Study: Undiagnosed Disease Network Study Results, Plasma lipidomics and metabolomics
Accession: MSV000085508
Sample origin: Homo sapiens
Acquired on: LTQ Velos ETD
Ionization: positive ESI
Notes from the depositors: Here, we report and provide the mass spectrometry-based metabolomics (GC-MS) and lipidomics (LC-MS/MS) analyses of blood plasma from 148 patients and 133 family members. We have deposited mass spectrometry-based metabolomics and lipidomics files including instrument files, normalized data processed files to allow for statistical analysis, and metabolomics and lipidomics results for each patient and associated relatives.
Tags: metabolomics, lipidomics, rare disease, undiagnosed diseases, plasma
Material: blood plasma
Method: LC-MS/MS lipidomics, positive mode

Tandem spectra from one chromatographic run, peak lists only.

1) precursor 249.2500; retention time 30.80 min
strong (>30%): 118.1234 132.1153
medium (5-30%): 231.1857

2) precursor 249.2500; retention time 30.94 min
strong (>30%): 132.1227
medium (5-30%): 118.1260 231.1483

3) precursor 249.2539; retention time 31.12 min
strong (>30%): 132.1224
medium (5-30%): 118.1302 231.1433

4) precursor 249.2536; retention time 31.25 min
strong (>30%): 132.1438
medium (5-30%): 118.1351 231.1296

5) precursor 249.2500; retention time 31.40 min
strong (>30%): 132.1524
medium (5-30%): 118.1573 231.1826

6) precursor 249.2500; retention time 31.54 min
strong (>30%): 132.1485
medium (5-30%): 118.1358 231.1545

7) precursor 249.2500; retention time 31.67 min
strong (>30%): 132.1207
medium (5-30%): 118.1224 231.1654

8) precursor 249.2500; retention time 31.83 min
strong (>30%): 132.1054
medium (5-30%): 118.1393 231.1428

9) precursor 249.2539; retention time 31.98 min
strong (>30%): 132.1239
medium (5-30%): 118.0875 231.1502

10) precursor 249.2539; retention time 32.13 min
strong (>30%): 118.1261 132.1338
medium (5-30%): 231.1579

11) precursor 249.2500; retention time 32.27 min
strong (>30%): 132.1380
medium (5-30%): 231.1478

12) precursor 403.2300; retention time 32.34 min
strong (>30%): 283.2635
medium (5-30%): 284.2670 384.2289
